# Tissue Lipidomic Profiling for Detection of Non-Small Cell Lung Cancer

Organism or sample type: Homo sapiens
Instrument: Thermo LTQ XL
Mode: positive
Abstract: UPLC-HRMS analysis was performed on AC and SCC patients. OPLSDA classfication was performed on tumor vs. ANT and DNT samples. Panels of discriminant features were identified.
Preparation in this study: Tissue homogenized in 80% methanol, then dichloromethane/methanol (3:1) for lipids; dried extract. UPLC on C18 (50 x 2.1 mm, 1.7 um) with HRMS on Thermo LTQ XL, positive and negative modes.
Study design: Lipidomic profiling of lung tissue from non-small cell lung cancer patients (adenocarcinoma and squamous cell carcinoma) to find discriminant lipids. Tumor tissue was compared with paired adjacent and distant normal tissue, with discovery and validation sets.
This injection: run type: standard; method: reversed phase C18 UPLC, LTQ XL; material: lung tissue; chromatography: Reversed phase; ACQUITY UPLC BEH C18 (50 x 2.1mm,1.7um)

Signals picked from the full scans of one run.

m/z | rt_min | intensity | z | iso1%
702.2127 | 3.05 | 5.6e6 | 1 | 62
338.3415 | 3.19 | 1.2e8 | 1 | 23
675.6755 | 3.19 | 1.8e7 | 1 | 52
321.3148 | 3.19 | 2.0e6 | 1 | 27
488.3941 | 3.19 | 5.2e5 | 1 | 29
360.3231 | 3.21 | 1.3e6 | 1 | 28
391.2838 | 3.25 | 1.5e6 | 1 | 32
368.3520 | 3.26 | 4.5e5 | - | -
484.4720 | 3.36 | 1.8e6 | 1 | 34
566.1754 | 3.48 | 4.6e5 | 1 | 59
585.5924 | 3.50 | 5.0e5 | 1 | 48
670.4669 | 3.52 | 1.7e6 | 1 | 45
204.1229 | 3.52 | 9.4e5 | - | -
711.4938 | 3.52 | 4.6e5 | - | -
592.1912 | 3.64 | 5.0e5 | 1 | 59
612.1629 | 3.70 | 4.7e6 | 1 | 54
552.1962 | 3.72 | 8.4e5 | 1 | 56
430.4082 | 3.72 | 6.2e5 | - | -
556.5295 | 3.72 | 4.2e5 | 1 | 47
711.4935 | 3.85 | 3.4e6 | 1 | 29
738.5294 | 3.85 | 1.9e6 | 1 | 48
670.4670 | 3.87 | 1.2e7 | 1 | 46
653.4404 | 3.87 | 2.9e6 | 1 | 45
698.4987 | 3.87 | 1.6e6 | 1 | 50
712.5144 | 3.87 | 1.4e6 | 1 | 66
684.4825 | 3.87 | 1.1e6 | 1 | 48
726.5304 | 3.87 | 4.3e5 | - | -
794.5616 | 3.89 | 9.2e5 | - | -
776.2314 | 3.93 | 4.4e6 | 1 | 75
799.5169 | 4.03 | 5.6e5 | - | -
556.5296 | 4.05 | 1.2e6 | 1 | 36
795.5647 | 4.07 | 4.3e5 | - | -
366.3727 | 4.13 | 1.2e6 | 1 | 29
512.5035 | 4.26 | 1.2e7 | 1 | 33
445.1197 | 4.30 | 1.5e6 | 1 | 40
462.1461 | 4.32 | 3.3e6 | 1 | 36
640.1941 | 4.42 | 1.0e6 | 1 | 50
613.6237 | 4.44 | 4.4e5 | 1 | 44
698.4983 | 4.46 | 1.1e6 | 1 | 56
686.1813 | 4.64 | 1.5e6 | 1 | 69
584.5606 | 4.71 | 5.4e5 | 1 | 34
626.2149 | 4.75 | 6.8e5 | 1 | 55
766.5616 | 4.91 | 1.2e6 | 1 | 52
194.1179 | 4.91 | 4.1e5 | - | -
698.4985 | 4.93 | 7.5e6 | 1 | 47
739.5249 | 4.93 | 2.3e6 | 1 | 31
681.4714 | 4.93 | 1.6e6 | 1 | 46
726.5303 | 4.93 | 9.3e5 | 1 | 52
712.5141 | 4.93 | 8.0e5 | 1 | 47
740.5463 | 4.93 | 7.0e5 | - | -
850.2503 | 4.95 | 2.1e6 | 1 | 83
741.5498 | 4.95 | 5.5e5 | 1 | 23
494.5655 | 5.07 | 1.8e6 | 1 | 34
466.5343 | 5.18 | 7.9e5 | 1 | 34
584.5609 | 5.28 | 1.1e6 | 1 | 41
540.5348 | 5.58 | 1.1e7 | 1 | 37
731.2116 | 5.60 | 6.1e5 | 1 | 40
536.1654 | 5.62 | 3.7e7 | 1 | 47
519.1388 | 5.62 | 4.7e5 | 1 | 41
719.6289 | 5.81 | 5.0e5 | - | -
760.1995 | 5.81 | 4.8e5 | 1 | 65
110.0716 | 5.81 | 4.5e5 | - | -
140.0817 | 5.89 | 4.7e5 | - | -
612.5917 | 6.10 | 4.8e5 | - | -
700.2334 | 6.16 | 5.6e5 | 1 | 52
924.2691 | 6.30 | 1.2e6 | 1 | 71
709.6445 | 6.42 | 5.6e5 | 1 | 44
522.5970 | 6.52 | 2.5e6 | 1 | 37
494.5656 | 6.75 | 1.8e6 | 1 | 40
612.5920 | 6.93 | 1.5e6 | 1 | 46
610.1841 | 7.22 | 6.1e7 | 1 | 56
780.6339 | 7.28 | 1.1e6 | - | -
665.5820 | 7.34 | 4.8e5 | - | -
568.5659 | 7.40 | 9.7e6 | 1 | 37
736.6076 | 7.46 | 6.5e5 | - | -
733.6445 | 7.46 | 5.3e5 | - | -
781.6373 | 7.57 | 6.0e5 | - | -
726.4615 | 7.61 | 4.3e5 | 1 | 53
748.5425 | 7.63 | 2.5e6 | 1 | 56
694.4951 | 7.63 | 2.4e6 | 1 | 50
1068.7749 | 7.63 | 6.8e5 | 1 | 89
721.5061 | 7.65 | 9.1e6 | 1 | 37
764.5747 | 7.65 | 5.8e5 | 1 | 58
663.4531 | 7.67 | 1.6e7 | 1 | 47
680.4796 | 7.67 | 5.9e6 | 1 | 48
685.4349 | 7.69 | 4.3e6 | 1 | 47
708.5125 | 7.69 | 2.4e6 | 1 | 45
701.4088 | 7.69 | 1.6e6 | 1 | 39
736.5428 | 7.69 | 8.8e5 | 1 | 51
722.5288 | 7.71 | 1.9e6 | 1 | 59
784.5266 | 7.71 | 1.4e6 | 1 | 60
707.4904 | 7.71 | 8.8e5 | - | -
1027.5509 | 7.71 | 7.8e5 | 1 | 57
734.5661 | 7.79 | 4.2e5 | 1 | 41
640.6230 | 7.93 | 6.2e5 | 1 | 55
998.2880 | 8.08 | 5.2e5 | - | -
999.2886 | 8.10 | 5.6e5 | 1 | 93
721.6444 | 8.24 | 7.3e5 | - | -
537.5350 | 8.34 | 4.4e5 | - | -
550.6282 | 8.43 | 9.3e5 | 1 | 49
